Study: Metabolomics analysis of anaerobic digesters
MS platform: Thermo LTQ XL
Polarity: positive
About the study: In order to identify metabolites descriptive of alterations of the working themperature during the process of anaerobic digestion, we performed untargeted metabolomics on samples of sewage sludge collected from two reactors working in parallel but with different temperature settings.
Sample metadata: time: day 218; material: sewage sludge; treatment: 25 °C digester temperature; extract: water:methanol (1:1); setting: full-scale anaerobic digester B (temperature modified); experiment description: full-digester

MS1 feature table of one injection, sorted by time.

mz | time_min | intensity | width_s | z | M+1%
306.264 | 17.50 | 9.6e3 | 8 | - | -
158.996 | 17.52 | 1.2e5 | 27 | - | -
479.276 | 17.52 | 1.2e4 | 9 | - | -
99.091 | 17.52 | 1.2e4 | 8 | - | -
164.126 | 17.52 | 1.0e4 | 11 | - | -
99.091 | 17.53 | 1.7e4 | 24 | - | -
158.153 | 17.53 | 1.1e4 | 13 | - | -
141.005 | 17.53 | 1.1e4 | 32 | - | -
109.075 | 17.53 | 7.7e3 | 18 | - | -
164.116 | 17.55 | 3.9e4 | 7 | - | -
166.116 | 17.55 | 1.1e4 | 13 | - | -
177.006 | 17.55 | 8.5e3 | 11 | - | -
90.526 | 17.55 | 8.0e3 | 11 | - | -
164.106 | 17.56 | 1.2e5 | 6 | - | -
286.106 | 17.56 | 2.1e4 | 12 | - | -
172.152 | 17.56 | 8.0e3 | 21 | - | -
200.018 | 17.58 | 2.1e4 | 4 | - | -
100.112 | 17.58 | 1.0e4 | 19 | - | -
194.777 | 17.59 | 9.2e3 | 46 | - | -
124.087 | 17.61 | 2.3e4 | 8 | - | -
200.042 | 17.61 | 8.4e3 | 17 | - | -
81.988 | 17.62 | 3.1e4 | 22 | - | -
83.060 | 17.62 | 1.2e4 | 10 | - | -
155.154 | 17.62 | 8.8e3 | 13 | - | -
239.106 | 17.65 | 1.2e4 | 10 | - | -
289.112 | 17.65 | 1.1e4 | 12 | - | -
370.295 | 17.65 | 9.3e3 | 7 | - | -
146.093 | 17.67 | 2.6e4 | 11 | - | -
458.347 | 17.67 | 1.0e4 | 7 | - | -
139.990 | 17.67 | 7.8e3 | 22 | - | -
164.107 | 17.68 | 1.3e5 | 5 | - | -
286.107 | 17.68 | 2.8e4 | 29 | - | -
64.015 | 17.70 | 3.2e5 | 6 | - | -
288.117 | 17.71 | 2.1e4 | 36 | - | -
269.101 | 17.71 | 8.0e3 | 21 | - | -
178.125 | 17.73 | 4.0e4 | 26 | - | -
118.086 | 17.73 | 2.1e4 | 45 | - | -
255.955 | 17.73 | 1.1e4 | 7 | - | -
167.963 | 17.73 | 1.0e4 | 13 | - | -
192.052 | 17.74 | 1.1e4 | 12 | - | -
138.938 | 17.74 | 7.7e3 | 6 | - | -
268.097 | 17.76 | 3.1e4 | 15 | - | -
286.122 | 17.76 | 2.4e4 | 13 | - | -
200.019 | 17.76 | 1.8e4 | 7 | - | -
200.028 | 17.76 | 1.5e4 | 21 | - | -
289.113 | 17.76 | 1.2e4 | 8 | - | -
306.264 | 17.76 | 1.0e4 | 13 | - | -
193.143 | 17.77 | 1.3e4 | 21 | - | -
256.950 | 17.79 | 1.1e4 | 15 | - | -
157.974 | 17.79 | 8.8e3 | 8 | - | -
130.058 | 17.79 | 8.6e3 | 41 | - | -
302.305 | 17.80 | 9.3e3 | 6 | - | -
164.140 | 17.82 | 1.9e4 | 20 | - | -
196.918 | 17.82 | 1.4e4 | 38 | - | -
200.018 | 17.82 | 1.2e4 | 24 | - | -
163.132 | 17.82 | 1.1e4 | 28 | - | -
141.005 | 17.82 | 1.1e4 | 21 | - | -
164.112 | 17.83 | 1.2e5 | 7 | - | -
164.106 | 17.83 | 1.0e5 | 11 | - | -
98.975 | 17.86 | 1.6e4 | 8 | - | -
237.978 | 17.86 | 8.4e3 | 12 | - | -
77.004 | 17.86 | 7.9e3 | 4 | - | -
237.944 | 17.88 | 2.4e4 | 56 | - | -
255.940 | 17.88 | 1.1e4 | 11 | - | -
176.139 | 17.88 | 1.0e4 | 16 | - | -
66.150 | 17.88 | 9.0e3 | 84 | - | -
370.294 | 17.88 | 8.1e3 | 9 | - | -
64.015 | 17.89 | 3.1e5 | 13 | - | -
458.347 | 17.89 | 1.2e4 | 11 | - | -
149.117 | 17.89 | 9.1e3 | 5 | - | -
172.152 | 17.89 | 8.7e3 | 6 | - | -
166.116 | 17.91 | 1.3e4 | 21 | - | -
325.069 | 17.91 | 1.2e4 | 8 | - | -
310.092 | 17.91 | 1.0e4 | 21 | - | -
286.125 | 17.91 | 9.2e3 | 10 | - | -
324.061 | 17.91 | 8.7e3 | 21 | - | -
158.996 | 17.92 | 1.1e5 | 64 | - | -
222.005 | 17.92 | 1.8e4 | 10 | - | -
80.993 | 17.92 | 8.5e3 | 26 | - | -
166.114 | 17.94 | 2.4e4 | 57 | - | -
124.087 | 17.95 | 1.6e4 | 6 | - | -
77.071 | 17.95 | 1.5e4 | 43 | - | -
164.122 | 17.95 | 1.5e4 | 5 | - | -
358.368 | 17.95 | 8.8e3 | 8 | - | -
463.303 | 17.95 | 8.4e3 | 10 | - | -
140.001 | 17.98 | 3.6e5 | 4 | - | -
124.094 | 17.98 | 2.0e4 | 35 | - | -
105.042 | 17.98 | 1.5e4 | 9 | - | -
398.002 | 17.98 | 8.0e3 | 13 | - | -
178.125 | 18.00 | 4.1e4 | 73 | - | -
98.975 | 18.00 | 1.4e4 | 23 | - | -
309.099 | 18.00 | 1.1e4 | 45 | - | -
435.251 | 18.00 | 9.9e3 | 31 | - | -
195.122 | 18.00 | 8.6e3 | 19 | - | -
326.065 | 18.01 | 1.9e4 | 41 | - | -
177.007 | 18.01 | 8.1e3 | 5 | - | -
74.096 | 18.03 | 2.7e5 | 10 | 1 | 3
164.106 | 18.03 | 8.9e4 | 6 | - | -
479.276 | 18.03 | 1.4e4 | 13 | - | -
192.052 | 18.03 | 9.6e3 | 9 | - | -
